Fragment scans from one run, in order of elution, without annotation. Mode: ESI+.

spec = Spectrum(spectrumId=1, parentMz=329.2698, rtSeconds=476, productMz=[327.0733, 264.2655, 237.2390, 236.2366, 233.0361, 185.0754, 184.0751, 125.0039], intensity=[622, 876, 1063, 5366, 585, 472, 9999, 426])

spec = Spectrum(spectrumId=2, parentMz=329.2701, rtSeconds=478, productMz=[327.0731, 237.2379, 236.2382, 185.0788, 184.0744, 125.0049], intensity=[596, 1296, 5859, 1074, 9999, 806])

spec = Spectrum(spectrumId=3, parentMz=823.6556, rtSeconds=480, productMz=[769.4836, 645.4810, 464.3439, 442.3358, 441.3322, 425.3285, 424.3248, 423.3222, 185.0757, 184.0770, 146.9839], intensity=[650, 2149, 637, 1083, 2759, 587, 2780, 9774, 441, 9999, 589])

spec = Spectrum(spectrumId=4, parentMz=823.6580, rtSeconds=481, productMz=[769.4810, 645.4779, 441.3341, 423.3246, 185.0792, 184.0766, 146.9850], intensity=[749, 1941, 507, 1855, 585, 9999, 1299])

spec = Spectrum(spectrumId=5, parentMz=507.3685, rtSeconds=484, productMz=[505.4053, 505.3489, 505.2967, 465.3276, 361.3021, 313.2664, 273.0823, 265.0952, 236.2375, 207.0943, 195.0997, 195.0768, 184.0764, 182.0357, 147.1213, 135.0994, 108.1001, 107.0909], intensity=[3713, 9416, 2736, 6286, 3224, 3680, 2574, 2475, 3062, 2378, 9999, 4463, 5504, 3356, 3030, 2183, 2606, 2736])

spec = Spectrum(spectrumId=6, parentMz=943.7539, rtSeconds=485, productMz=[943.7603, 941.7231, 941.6151, 828.5559, 771.6270, 698.5287, 697.5185, 687.4943, 661.5157, 660.4968, 659.4919, 638.4932, 638.4499, 367.2441, 367.2198, 365.2451, 365.2094, 184.0662], intensity=[9999, 2448, 738, 593, 452, 522, 671, 762, 580, 543, 559, 443, 655, 1964, 1483, 431, 489, 435])

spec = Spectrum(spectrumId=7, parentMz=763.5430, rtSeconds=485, productMz=[763.5402, 761.4970, 761.4346, 698.5110, 697.5189, 646.4923, 645.4821, 639.4495, 638.4516, 515.4738, 514.4598, 185.0791, 184.0765, 146.9826], intensity=[553, 763, 415, 1492, 4597, 450, 528, 1378, 3908, 690, 1052, 646, 9999, 887])

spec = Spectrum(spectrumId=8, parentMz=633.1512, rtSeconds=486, productMz=[633.1506, 631.4485, 630.4212, 361.0215, 359.0341, 358.0687, 357.0719, 356.0676, 355.0716, 305.0131, 301.0668, 299.0711, 287.0087, 286.0238, 226.0512, 225.0678, 223.0628, 199.0221], intensity=[9999, 156, 147, 149, 197, 140, 583, 200, 215, 154, 308, 246, 217, 172, 159, 354, 268, 214])

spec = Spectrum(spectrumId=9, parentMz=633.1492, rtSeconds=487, productMz=[633.1497, 631.4706, 359.0279, 358.0706, 357.0695, 356.0685, 355.0775, 303.0084, 301.0523, 300.0646, 299.0589, 286.9984, 285.0146, 283.0421, 226.0445, 225.0521, 223.0695, 184.0785], intensity=[9999, 215, 258, 249, 358, 295, 224, 174, 209, 242, 296, 282, 232, 201, 169, 450, 397, 169])

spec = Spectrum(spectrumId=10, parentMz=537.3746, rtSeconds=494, productMz=[537.3743, 535.3957, 496.2907, 495.2976, 495.2596, 495.2081, 484.2425, 413.2566, 395.2508, 337.2445, 313.2631, 311.2981, 281.1258, 264.2711, 226.1009, 225.1079, 148.0085, 109.1061], intensity=[9999, 597, 500, 1006, 463, 345, 624, 610, 573, 600, 707, 583, 503, 339, 423, 2153, 1120, 433])

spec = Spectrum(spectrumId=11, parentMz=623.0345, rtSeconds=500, productMz=[623.0328, 621.4562, 558.0138, 540.9943, 540.0086, 478.9720, 477.9880, 475.9955, 457.9860, 455.9833, 415.9690, 413.9722, 393.9731, 391.9723, 352.9527, 331.9496, 289.9451, 274.9225], intensity=[9999, 956, 3702, 1139, 9746, 854, 4215, 2278, 1029, 1943, 1481, 1351, 3652, 674, 624, 1085, 1690, 611])

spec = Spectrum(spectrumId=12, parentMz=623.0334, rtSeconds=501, productMz=[623.0373, 621.4663, 621.4277, 558.0125, 541.0054, 540.0012, 477.9879, 475.9986, 455.9664, 415.9706, 413.9706, 393.9708, 351.9626, 333.9540, 331.9507, 289.9400, 287.9475, 204.9813], intensity=[8351, 678, 841, 2665, 1360, 9999, 2988, 1884, 1248, 2141, 615, 1654, 1161, 781, 640, 982, 598, 554])

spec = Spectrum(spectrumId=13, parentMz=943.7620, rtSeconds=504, productMz=[943.7585, 941.7258, 941.5433, 940.7606, 940.6607, 939.7178, 841.6462, 687.5170, 687.4623, 662.5100, 661.5101, 659.4830, 485.3651, 367.2408, 367.1902, 366.2270, 365.2076, 226.9483], intensity=[9999, 3918, 533, 698, 504, 528, 490, 485, 632, 537, 1094, 651, 547, 2182, 542, 533, 688, 580])

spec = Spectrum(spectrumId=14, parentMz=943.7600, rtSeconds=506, productMz=[943.7532, 941.7438, 941.6105, 941.5303, 940.7594, 939.7263, 711.5327, 687.5334, 661.4991, 661.4201, 652.4937, 646.4723, 577.5133, 367.2370, 365.2243, 339.3028, 146.9838, 109.1102], intensity=[9999, 3361, 511, 387, 400, 338, 777, 498, 958, 423, 433, 370, 505, 1705, 954, 416, 442, 341])

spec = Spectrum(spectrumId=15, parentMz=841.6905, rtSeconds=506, productMz=[841.6951, 839.6619, 839.5856, 838.5898, 785.5193, 769.4842, 671.5035, 662.5195, 661.5009, 653.4647, 652.4522, 614.4215, 613.4761, 587.4536, 585.4519, 241.1499, 184.0760, 146.9870], intensity=[9999, 3459, 889, 1125, 1472, 1069, 1055, 1021, 1888, 806, 937, 806, 909, 986, 909, 778, 6645, 2423])

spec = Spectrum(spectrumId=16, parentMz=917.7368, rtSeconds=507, productMz=[917.7436, 915.7118, 915.6311, 915.5877, 914.5947, 913.7430, 711.5457, 662.5096, 661.4944, 659.4958, 653.4672, 652.4755, 528.4833, 368.2472, 367.2397, 365.2316, 146.9826, 107.0936], intensity=[9999, 3381, 1265, 890, 1205, 1271, 1509, 814, 1617, 820, 1498, 1482, 901, 793, 2079, 1938, 890, 906])

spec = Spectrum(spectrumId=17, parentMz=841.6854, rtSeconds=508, productMz=[841.6881, 839.6765, 839.5469, 837.7020, 785.5354, 671.5051, 661.5073, 661.4601, 587.4381, 323.2197, 321.2190, 319.2133, 293.1875, 291.1892, 241.1376, 184.0782, 146.9837, 135.1218], intensity=[9999, 2812, 1170, 703, 815, 846, 2115, 684, 1263, 697, 722, 1077, 821, 753, 1238, 4101, 1774, 884])

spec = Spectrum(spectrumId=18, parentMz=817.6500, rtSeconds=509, productMz=[817.6428, 815.6740, 815.5489, 814.6161, 813.6613, 645.4916, 561.3977, 535.3951, 241.1430, 184.0758], intensity=[3672, 2116, 751, 604, 418, 560, 479, 479, 746, 9999])

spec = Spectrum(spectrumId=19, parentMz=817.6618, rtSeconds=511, productMz=[817.6562, 815.6632, 815.5760, 813.6520, 587.4524, 561.4053, 535.4031, 309.2338, 241.1355, 239.2358, 209.1113, 185.0790, 184.0764, 146.9879], intensity=[4687, 2488, 807, 751, 475, 435, 640, 406, 984, 429, 452, 745, 9999, 890])

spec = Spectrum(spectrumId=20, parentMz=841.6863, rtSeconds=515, productMz=[841.6893, 839.6709, 839.5452, 661.5138, 614.4838, 613.4719, 589.4474, 588.4530, 587.4730, 585.4399, 562.4143, 561.4092, 559.4257, 543.4400, 321.2349, 319.2241, 293.2085, 184.0768], intensity=[9999, 3154, 1197, 1030, 762, 1288, 585, 961, 1276, 880, 579, 616, 622, 585, 610, 911, 1316, 2395])

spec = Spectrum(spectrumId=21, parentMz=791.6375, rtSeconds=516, productMz=[791.6404, 789.6057, 789.5551, 722.5584, 535.3830, 241.1424, 185.0813, 184.0760], intensity=[2405, 471, 529, 593, 529, 723, 451, 9999])

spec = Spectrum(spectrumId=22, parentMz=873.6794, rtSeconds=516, productMz=[873.6863, 871.6922, 870.6857, 869.7001, 817.6363, 811.5172, 804.5576, 621.4902, 618.4559, 617.4371, 549.4996, 324.2229, 323.2125, 321.2091, 297.1682, 267.1185, 184.0781, 146.9887], intensity=[9999, 7675, 1404, 666, 677, 672, 1095, 1515, 699, 688, 749, 710, 1459, 848, 2527, 2114, 1476, 958])

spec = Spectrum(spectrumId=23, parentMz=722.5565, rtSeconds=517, productMz=[722.5540, 720.4844, 719.5099, 719.4747, 548.4690, 542.4600, 540.4595, 467.3660, 392.2481, 270.9730, 267.0748, 185.0779, 184.0762, 184.0315, 173.1205], intensity=[9999, 366, 353, 479, 130, 154, 285, 198, 124, 134, 147, 274, 2961, 204, 127])

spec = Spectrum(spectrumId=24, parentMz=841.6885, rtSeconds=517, productMz=[841.6896, 839.6639, 661.5186, 652.4529, 614.4880, 613.4802, 589.4668, 589.3951, 587.4588, 585.4566, 562.4244, 561.4300, 559.4405, 321.2433, 319.2297, 293.2157, 291.1868, 184.0768], intensity=[9999, 2121, 497, 399, 423, 871, 434, 412, 967, 822, 388, 734, 594, 912, 896, 1031, 486, 1039])

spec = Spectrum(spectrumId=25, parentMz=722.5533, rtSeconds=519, productMz=[722.5497, 720.5250, 720.4717, 719.5014, 719.4271, 711.5659, 685.4199, 633.4276, 542.4826, 540.4722, 531.4008, 468.3895, 467.3736, 185.0827, 184.0768, 184.0293, 137.1386, 109.1091], intensity=[9999, 484, 584, 714, 503, 302, 477, 282, 396, 425, 273, 354, 825, 935, 5507, 370, 305, 341])

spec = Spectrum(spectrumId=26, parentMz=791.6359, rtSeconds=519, productMz=[791.6405, 789.6212, 789.5569, 788.5635, 730.5033, 723.5634, 722.5539, 536.3988, 535.4007, 241.1434, 185.0791, 184.0761], intensity=[4177, 626, 762, 409, 420, 420, 776, 667, 1083, 918, 975, 9999])

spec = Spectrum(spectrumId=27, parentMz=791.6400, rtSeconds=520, productMz=[791.6375, 789.6205, 789.5660, 535.4012, 535.3622, 185.0813, 184.0765], intensity=[2676, 408, 531, 1241, 428, 462, 9999])

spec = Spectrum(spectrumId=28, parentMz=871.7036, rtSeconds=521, productMz=[869.6956, 868.7070, 868.5996, 867.7025, 804.5255, 745.4717, 687.5392, 622.4979, 621.4732, 617.4557, 617.3619, 613.4897, 324.2306, 323.2165, 297.1623, 267.1310, 184.0759, 146.9846], intensity=[9999, 6996, 2574, 5681, 2894, 2752, 4349, 2788, 2593, 4438, 3125, 2931, 2858, 5113, 6854, 3374, 4706, 2984])

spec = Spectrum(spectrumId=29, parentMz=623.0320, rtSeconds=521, productMz=[623.0316, 621.4675, 620.4528, 558.0215, 557.9414, 541.0018, 540.0052, 533.3757, 477.9825, 475.9859, 455.9889, 415.9734, 413.9798, 396.9521, 393.9688, 373.9601, 331.9543, 289.9423], intensity=[8435, 1491, 973, 3855, 1055, 1416, 9999, 1561, 3088, 2085, 2155, 2587, 895, 833, 3123, 1052, 1398, 758])

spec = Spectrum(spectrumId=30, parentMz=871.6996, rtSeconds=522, productMz=[871.7014, 869.6935, 869.5829, 868.7115, 867.7046, 815.6672, 745.4921, 687.5511, 643.4902, 621.4943, 615.4595, 351.2503, 323.2154, 321.1888, 297.1669, 269.1300, 267.1235, 184.0749], intensity=[9999, 4350, 1514, 3740, 2261, 1235, 1127, 896, 1242, 1072, 909, 1296, 1555, 1005, 2165, 1222, 1752, 2438])

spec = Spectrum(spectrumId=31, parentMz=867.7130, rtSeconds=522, productMz=[867.7039, 865.6865, 865.5585, 864.5979, 864.5290, 687.5485, 613.4731, 589.4589, 585.4647, 514.4703, 478.3596, 323.2165, 321.2424, 321.1913, 321.1594, 293.2153, 196.1307, 184.0794], intensity=[9999, 2424, 854, 839, 970, 1411, 1136, 687, 1128, 709, 695, 1258, 882, 673, 651, 673, 825, 3894])

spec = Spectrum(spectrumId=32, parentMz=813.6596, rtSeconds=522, productMz=[813.6642, 811.6182, 811.5059, 753.4896, 587.4625, 585.4407, 561.4156, 535.3975, 321.2376, 319.2244, 293.2065, 265.1692, 262.2472, 241.1360, 209.1144, 185.0824, 184.0771, 146.9809], intensity=[6074, 1778, 1260, 1126, 906, 893, 1792, 1246, 953, 1186, 1186, 853, 946, 992, 1033, 3091, 9999, 1186])

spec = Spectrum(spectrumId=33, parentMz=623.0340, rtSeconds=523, productMz=[623.0315, 559.0259, 558.0162, 541.0087, 540.0034, 519.3682, 477.9895, 475.9781, 457.9835, 455.9893, 455.9490, 415.9728, 413.9785, 393.9714, 351.9583, 331.9626, 289.9420, 269.9348], intensity=[8916, 828, 3482, 1675, 9999, 992, 4946, 2080, 861, 1745, 920, 2029, 1755, 2492, 1000, 1263, 1092, 1014])

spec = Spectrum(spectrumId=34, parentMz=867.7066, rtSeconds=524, productMz=[867.6985, 865.6990, 864.6534, 687.5354, 615.4576, 613.4830, 611.4672, 598.4755, 574.5007, 351.2503, 347.1871, 321.2489, 293.2079, 267.1250, 263.1945, 184.0805, 146.9878, 107.0989], intensity=[9999, 825, 1098, 1250, 905, 1915, 953, 897, 850, 937, 889, 865, 1394, 1170, 889, 1883, 1025, 850])

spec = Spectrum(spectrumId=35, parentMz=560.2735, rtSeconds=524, productMz=[560.2664, 558.4535, 558.2485, 305.2054, 293.1955, 292.1989, 221.1149, 184.8941, 158.9681, 119.0960], intensity=[9999, 542, 767, 535, 606, 677, 438, 690, 664, 580])

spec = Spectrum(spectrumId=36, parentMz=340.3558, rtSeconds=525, productMz=[340.3554, 338.3487, 301.2159, 301.1189, 237.2350, 236.2426, 214.2194, 198.1648, 193.1871, 186.1873, 184.0770, 184.0565, 172.1704, 158.1591, 135.1187, 116.1085, 107.0904, 102.0928], intensity=[9999, 294, 282, 310, 373, 672, 513, 318, 290, 489, 1033, 751, 274, 278, 826, 314, 517, 676])

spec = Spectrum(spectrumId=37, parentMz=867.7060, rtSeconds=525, productMz=[867.7125, 865.7061, 865.5814, 865.4911, 863.6638, 863.5700, 745.3840, 614.4789, 613.4866, 585.4294, 549.4655, 441.2146, 347.2030, 323.2236, 321.2343, 267.1156, 184.0766, 95.0953], intensity=[9999, 2164, 1660, 1107, 816, 866, 802, 1207, 1888, 923, 873, 823, 1015, 1299, 1660, 937, 923, 1498])

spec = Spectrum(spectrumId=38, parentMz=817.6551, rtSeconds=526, productMz=[817.6553, 815.6724, 815.4796, 814.6539, 813.6642, 587.4476, 577.5335, 562.4150, 561.4012, 559.4333, 536.4011, 535.3877, 507.4127, 293.2097, 291.1973, 241.1418, 184.0761, 146.9881], intensity=[9999, 6093, 494, 1562, 1115, 959, 464, 570, 1284, 842, 627, 1675, 407, 874, 482, 1520, 4707, 488])

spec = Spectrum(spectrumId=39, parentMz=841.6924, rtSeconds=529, productMz=[841.6848, 839.6722, 838.6594, 838.5887, 614.4890, 613.4868, 588.4492, 587.4612, 586.4359, 585.4402, 559.4305, 321.2404, 321.2064, 319.2209, 293.2083, 291.1969, 241.1500, 184.0747], intensity=[9999, 3769, 608, 429, 431, 710, 572, 1459, 455, 956, 729, 889, 429, 1092, 1193, 583, 410, 822])

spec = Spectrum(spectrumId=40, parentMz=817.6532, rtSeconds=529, productMz=[817.6545, 815.6724, 815.5342, 814.6617, 814.5712, 813.6501, 599.4986, 587.4717, 577.5109, 561.4178, 536.3985, 535.4012, 321.2413, 294.2162, 293.2080, 241.1420, 184.0739, 123.1258], intensity=[9999, 7201, 1172, 2159, 620, 1383, 611, 972, 809, 1553, 649, 2076, 979, 637, 712, 1335, 3779, 799])

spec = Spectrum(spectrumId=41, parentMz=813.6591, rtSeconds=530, productMz=[813.6605, 811.6437, 587.4530, 585.4434, 577.4890, 561.4146, 559.4221, 557.4167, 535.4206, 523.4607, 485.3592, 481.3961, 321.2334, 319.2191, 293.2088, 291.1915, 241.1357, 184.0765], intensity=[9999, 1767, 1445, 2311, 690, 1476, 1168, 774, 679, 1180, 1100, 683, 842, 1537, 1753, 1639, 952, 4001])

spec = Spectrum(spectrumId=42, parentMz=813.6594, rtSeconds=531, productMz=[813.6575, 811.6200, 811.5732, 587.4534, 585.4399, 577.5198, 561.4176, 559.4217, 481.3928, 319.2219, 294.2157, 293.2050, 291.1909, 241.1327, 209.1203, 200.9559, 185.0784, 184.0762], intensity=[9999, 1247, 920, 1415, 2719, 1152, 1194, 1857, 898, 1388, 1077, 2115, 840, 1236, 825, 1171, 879, 4660])

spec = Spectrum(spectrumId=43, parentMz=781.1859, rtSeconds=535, productMz=[781.1866, 375.0779, 373.0795, 371.0968, 361.0312, 360.0255, 359.0291, 357.0630, 356.0693, 355.0625, 301.0657, 300.0588, 299.0603, 286.0093, 285.0124, 225.0479, 223.0686, 184.0757], intensity=[9999, 108, 100, 98, 108, 133, 113, 257, 156, 356, 206, 120, 270, 94, 126, 100, 134, 1399])

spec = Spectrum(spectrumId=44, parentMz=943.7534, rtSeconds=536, productMz=[943.7552, 941.7487, 940.7228, 939.7253, 817.6502, 805.5651, 688.5071, 687.5156, 661.4907, 661.4429, 659.4731, 577.5131, 367.2483, 367.1504, 365.2265, 337.2371, 313.2779, 226.9454], intensity=[9999, 4304, 1427, 536, 500, 414, 391, 665, 1228, 387, 443, 387, 2098, 420, 861, 430, 450, 543])

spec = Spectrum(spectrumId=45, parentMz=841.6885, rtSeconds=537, productMz=[841.6904, 839.6708, 839.5503, 613.4745, 611.4609, 588.4627, 587.4524, 586.4575, 585.4502, 585.4033, 571.4550, 561.4172, 521.4479, 321.2382, 319.2207, 293.2102, 291.1921, 241.1444], intensity=[9999, 5615, 493, 344, 622, 341, 812, 409, 1084, 402, 350, 489, 382, 746, 825, 1362, 481, 355])

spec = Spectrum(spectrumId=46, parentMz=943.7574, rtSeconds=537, productMz=[943.7545, 941.7444, 941.5762, 940.7653, 940.7189, 940.6057, 939.7689, 939.6739, 874.7245, 816.5960, 687.5064, 686.4957, 662.4990, 661.4724, 659.4950, 367.2401, 367.1559, 365.2249], intensity=[9999, 4194, 321, 751, 658, 464, 739, 586, 346, 330, 851, 474, 436, 677, 530, 1955, 330, 826])

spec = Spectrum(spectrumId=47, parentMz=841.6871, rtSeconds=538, productMz=[841.6844, 839.6692, 839.5052, 614.4919, 613.4661, 612.4669, 611.4587, 589.4429, 587.4659, 586.4514, 585.4512, 559.4333, 549.4857, 547.4738, 321.2380, 319.2202, 293.2090, 291.1934], intensity=[9999, 4543, 302, 361, 429, 299, 355, 309, 927, 485, 1127, 367, 352, 341, 365, 1002, 925, 1113])

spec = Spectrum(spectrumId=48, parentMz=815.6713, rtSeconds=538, productMz=[815.6754, 813.6591, 813.4863, 587.4580, 586.4694, 585.4473, 577.5153, 563.4597, 561.4101, 559.4309, 535.3954, 523.4667, 321.2375, 319.2186, 293.2077, 291.1963, 241.1383, 184.0770], intensity=[9999, 7714, 581, 1599, 641, 1172, 575, 546, 707, 1400, 1653, 655, 688, 1218, 1931, 724, 1255, 844])

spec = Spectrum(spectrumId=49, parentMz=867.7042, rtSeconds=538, productMz=[867.7026, 865.6918, 865.5819, 865.4700, 615.4642, 614.4864, 613.4627, 611.4374, 589.4374, 585.4472, 547.4645, 323.2233, 321.2434, 321.2061, 319.2213, 319.1815, 293.2046, 184.0739], intensity=[9999, 3742, 939, 575, 1304, 795, 1245, 844, 581, 1268, 710, 1179, 736, 739, 864, 512, 959, 746])

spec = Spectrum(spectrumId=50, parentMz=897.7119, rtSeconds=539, productMz=[897.7032, 895.6934, 895.6207, 894.7293, 894.6001, 841.6625, 830.5744, 829.5742, 770.4798, 769.4570, 648.5140, 645.4755, 615.4709, 323.2198, 321.1766, 291.1255, 239.2422, 146.9845], intensity=[9999, 2678, 1113, 1095, 964, 1196, 768, 726, 774, 2113, 833, 1208, 928, 1941, 982, 744, 726, 709])

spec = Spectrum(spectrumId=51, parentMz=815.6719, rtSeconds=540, productMz=[815.6742, 813.6557, 588.4655, 587.4720, 586.4500, 585.4434, 561.4096, 560.4328, 559.4325, 557.4084, 535.3936, 319.2243, 293.2090, 291.1896, 241.1457, 209.1200, 184.0780, 109.1095], intensity=[9999, 8432, 549, 2027, 577, 884, 796, 508, 1278, 716, 2156, 1207, 1583, 1343, 1839, 588, 882, 514])

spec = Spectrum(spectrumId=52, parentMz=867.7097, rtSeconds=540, productMz=[867.7015, 865.6931, 865.5580, 864.5791, 863.5815, 643.4705, 617.4925, 615.4521, 613.4883, 611.4754, 586.4465, 573.4131, 337.2747, 323.2227, 321.2416, 319.2302, 293.2067, 137.1389], intensity=[9999, 3122, 735, 481, 641, 578, 677, 511, 1111, 1012, 837, 432, 543, 1216, 820, 983, 828, 502])

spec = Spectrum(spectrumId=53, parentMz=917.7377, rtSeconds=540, productMz=[917.7332, 915.7346, 915.6252, 914.7263, 913.7194, 913.6391, 913.5601, 782.2088, 663.4614, 661.5059, 659.4323, 652.4683, 603.3849, 576.4941, 367.2411, 365.2321, 337.2021, 173.1178], intensity=[9999, 8295, 1494, 3940, 2883, 831, 1092, 839, 860, 1853, 817, 860, 789, 782, 2121, 1825, 782, 831])

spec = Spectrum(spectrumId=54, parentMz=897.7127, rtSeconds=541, productMz=[895.7018, 895.6240, 895.5631, 894.7160, 841.6622, 828.5225, 770.4719, 769.4744, 645.4796, 643.5040, 643.4669, 613.4524, 353.2374, 349.2349, 323.2207, 323.1891, 297.1690, 269.1374], intensity=[9999, 6363, 3429, 3070, 4784, 4354, 3113, 3905, 3790, 3248, 4107, 4763, 3046, 4965, 4535, 5980, 3182, 3137])

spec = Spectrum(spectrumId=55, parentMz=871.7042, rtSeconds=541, productMz=[871.7003, 869.7006, 869.5939, 868.7150, 868.5827, 867.7161, 643.4972, 617.4835, 616.4478, 615.4671, 591.4232, 585.4553, 323.2164, 297.1728, 293.2076, 269.1402, 267.1202, 184.0759], intensity=[9999, 2785, 1033, 2783, 667, 2417, 699, 903, 521, 1082, 868, 537, 2029, 933, 691, 670, 973, 491])

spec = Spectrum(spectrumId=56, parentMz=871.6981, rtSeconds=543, productMz=[871.6995, 869.7095, 868.7104, 868.6097, 867.7112, 867.6127, 618.4824, 617.4517, 615.4572, 613.4648, 591.4821, 589.4402, 323.2198, 321.2037, 297.1716, 297.1467, 293.2076, 267.1190], intensity=[9999, 2522, 3147, 690, 2866, 729, 506, 986, 736, 515, 524, 501, 2583, 601, 895, 526, 635, 738])

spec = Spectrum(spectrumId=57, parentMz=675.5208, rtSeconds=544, productMz=[673.5175, 673.4813, 673.4396, 628.4608, 587.4074, 575.3989, 573.4130, 560.3777, 559.4014, 545.3862, 433.2925, 392.2520, 377.2252, 349.1633, 281.1463, 200.9528, 184.0756, 158.9671], intensity=[1394, 1013, 662, 564, 677, 494, 1532, 766, 949, 638, 919, 613, 504, 484, 479, 1582, 9999, 613])

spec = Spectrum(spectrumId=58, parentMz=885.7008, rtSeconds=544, productMz=[885.6973, 883.7010, 817.6473, 816.6572, 815.6914, 815.6650, 632.4933, 631.4946, 629.4466, 603.4125, 587.4702, 337.2243, 336.2229, 335.2137, 333.2011, 281.1337, 226.9533, 158.9688], intensity=[9999, 5800, 1376, 1085, 1126, 1008, 704, 1230, 1063, 613, 640, 831, 695, 1022, 622, 1072, 1194, 645])

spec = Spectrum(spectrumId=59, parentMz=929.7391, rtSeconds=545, productMz=[929.7365, 927.7264, 927.6139, 925.6807, 868.7289, 861.7128, 857.6881, 729.5708, 649.4949, 645.4733, 467.3636, 382.2283, 381.2607, 351.1946, 337.1920, 305.9730, 293.2241, 226.9559], intensity=[9999, 3562, 1072, 945, 679, 616, 600, 610, 711, 669, 600, 632, 1783, 775, 584, 711, 642, 759])

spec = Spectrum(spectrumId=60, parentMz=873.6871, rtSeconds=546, productMz=[873.6883, 871.6984, 871.5244, 870.6843, 869.7031, 869.5835, 618.4440, 617.4754, 617.4391, 615.4534, 591.4392, 591.3950, 589.4459, 323.2233, 297.1651, 269.1386, 267.1127, 226.9508], intensity=[9999, 9755, 1350, 1446, 2085, 969, 692, 1077, 1073, 1153, 742, 719, 700, 2956, 2185, 1850, 646, 596])

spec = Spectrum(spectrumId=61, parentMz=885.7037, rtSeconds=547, productMz=[885.6995, 883.7045, 882.6487, 881.6699, 818.6429, 817.6552, 816.6721, 815.6816, 815.5709, 632.4902, 631.4827, 629.4584, 603.4280, 601.4479, 577.4268, 309.1718, 293.2126, 281.1431], intensity=[9999, 6830, 1001, 787, 897, 1398, 1084, 1970, 803, 892, 996, 1799, 726, 837, 677, 704, 792, 693])

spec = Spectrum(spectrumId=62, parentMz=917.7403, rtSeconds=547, productMz=[917.7376, 915.7319, 915.6855, 915.5858, 915.4749, 914.7431, 913.7509, 913.6991, 711.5216, 662.5110, 661.4840, 659.5034, 632.4840, 367.2354, 365.2213, 337.2437, 200.2016, 101.0751], intensity=[9999, 7748, 4062, 1079, 943, 5200, 2866, 2351, 738, 732, 1489, 1055, 937, 1445, 1017, 906, 745, 918])

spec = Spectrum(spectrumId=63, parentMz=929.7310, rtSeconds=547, productMz=[929.7406, 927.7343, 926.6730, 925.6990, 909.7106, 867.7297, 729.5848, 702.5389, 673.5159, 671.4803, 647.4820, 383.2427, 382.2601, 381.2636, 293.2072, 289.1667, 226.9579, 216.9199], intensity=[9999, 3586, 1632, 1161, 834, 1789, 810, 859, 798, 780, 1022, 1113, 743, 2182, 786, 798, 955, 822])

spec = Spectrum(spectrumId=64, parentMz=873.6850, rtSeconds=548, productMz=[873.6754, 871.6945, 871.5621, 870.6973, 870.5820, 869.6800, 618.4728, 617.4584, 615.4731, 615.4155, 591.4256, 589.4069, 351.2520, 324.2135, 323.2214, 297.1677, 267.1251, 184.0782], intensity=[7665, 9999, 1257, 854, 748, 768, 561, 1350, 782, 965, 894, 570, 685, 776, 2988, 1754, 1037, 518])

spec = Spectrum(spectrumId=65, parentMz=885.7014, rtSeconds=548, productMz=[885.6921, 883.6989, 883.5762, 817.6603, 816.6830, 815.6523, 631.4693, 629.4742, 629.4313, 627.4548, 603.4021, 544.2682, 337.2307, 335.2078, 333.2061, 307.1600, 283.1395, 281.1347], intensity=[9999, 6782, 937, 774, 713, 1814, 680, 1179, 774, 718, 634, 816, 839, 1221, 1007, 755, 783, 914])

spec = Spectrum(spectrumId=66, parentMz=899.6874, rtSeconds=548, productMz=[897.7141, 897.6028, 896.7006, 895.7023, 895.6485, 842.6876, 841.6906, 830.5681, 647.4797, 645.4833, 643.4853, 617.4297, 560.2537, 349.2371, 323.2144, 321.2035, 297.1667, 267.1154], intensity=[9999, 3397, 1325, 1601, 1150, 1635, 1514, 854, 982, 1817, 1641, 1433, 875, 949, 2665, 875, 1278, 1649])

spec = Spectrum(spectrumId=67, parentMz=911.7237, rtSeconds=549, productMz=[911.7333, 909.7267, 908.7056, 843.6904, 843.6386, 842.6937, 841.6921, 841.6178, 840.6233, 659.4837, 657.4885, 629.4892, 615.4825, 493.3824, 337.2397, 335.2155, 333.2050, 226.9223], intensity=[9999, 3923, 801, 1101, 729, 2176, 4482, 1060, 1044, 827, 827, 719, 822, 729, 1050, 1944, 812, 724])

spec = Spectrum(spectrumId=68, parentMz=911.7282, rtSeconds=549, productMz=[911.7195, 909.7205, 909.6067, 843.7017, 842.6949, 841.6951, 659.4739, 657.4758, 631.4794, 630.4602, 629.4738, 613.4946, 588.4670, 365.2130, 337.2328, 335.2160, 333.1890, 226.9520], intensity=[9999, 4331, 1538, 1260, 2199, 3894, 726, 634, 657, 817, 1237, 689, 616, 721, 634, 1620, 753, 991])

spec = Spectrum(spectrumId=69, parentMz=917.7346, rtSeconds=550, productMz=[917.7379, 915.7226, 915.5431, 914.7589, 914.6292, 913.7418, 913.6027, 913.4604, 661.5029, 659.4776, 632.4948, 631.4832, 368.2171, 367.2471, 365.2376, 339.2115, 226.9538, 200.1909], intensity=[9999, 7494, 980, 4018, 1012, 3139, 740, 701, 1418, 951, 634, 651, 980, 2661, 696, 673, 757, 668])

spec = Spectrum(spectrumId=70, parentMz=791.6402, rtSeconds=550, productMz=[791.6322, 789.5848, 788.6409, 788.5803, 787.5809, 787.4637, 729.4683, 659.5288, 563.4395, 536.3875, 536.3240, 535.4002, 535.3521, 481.3929, 241.1467, 226.9567, 185.0799, 184.0756], intensity=[9999, 5507, 1648, 2778, 1011, 899, 1056, 1004, 1326, 1431, 989, 2486, 1116, 854, 1468, 1086, 959, 3737])

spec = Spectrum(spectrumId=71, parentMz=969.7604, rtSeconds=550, productMz=[969.7603, 967.7673, 967.7292, 967.6346, 967.5882, 966.7500, 966.6563, 965.7875, 965.7365, 841.6651, 711.5234, 671.5205, 545.3923, 395.2359, 367.2444, 365.2011, 351.2486, 226.9610], intensity=[9999, 5952, 5991, 1546, 1129, 1578, 886, 1721, 1933, 923, 811, 674, 668, 861, 1777, 1154, 705, 730])

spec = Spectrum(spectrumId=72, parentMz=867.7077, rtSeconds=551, productMz=[867.7044, 865.6880, 865.5124, 615.4753, 614.4720, 613.4823, 612.4588, 611.4531, 586.4538, 585.4503, 583.4350, 575.5015, 573.4916, 547.4767, 323.2105, 319.2298, 293.2113, 291.1948], intensity=[9999, 6108, 554, 352, 375, 911, 579, 928, 336, 694, 513, 385, 322, 384, 447, 919, 1116, 967])

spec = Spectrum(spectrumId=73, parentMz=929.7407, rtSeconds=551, productMz=[929.7418, 927.7207, 927.5895, 926.7369, 926.6728, 925.7555, 925.6644, 868.6856, 841.6483, 701.5400, 675.5295, 675.4845, 673.4912, 659.4601, 647.4803, 383.2437, 381.2635, 269.1366], intensity=[9999, 2268, 550, 875, 731, 354, 646, 292, 290, 354, 393, 368, 402, 285, 353, 393, 1185, 304])

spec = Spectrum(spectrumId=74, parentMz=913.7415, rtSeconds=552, productMz=[913.7441, 911.7265, 910.7217, 910.6670, 909.7263, 843.6992, 842.6957, 657.5067, 655.4892, 631.4899, 629.4566, 615.4900, 367.2209, 337.2357, 337.2010, 335.2195, 321.2397, 319.2208], intensity=[9999, 9027, 1555, 1050, 1129, 513, 1063, 743, 651, 627, 644, 721, 525, 906, 693, 1771, 663, 537])

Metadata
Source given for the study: animalia
Mass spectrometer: maXis
Preparation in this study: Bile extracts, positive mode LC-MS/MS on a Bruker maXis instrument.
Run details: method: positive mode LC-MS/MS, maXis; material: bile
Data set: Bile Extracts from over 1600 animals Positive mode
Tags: Bile Acids, Animals, Bile Salts
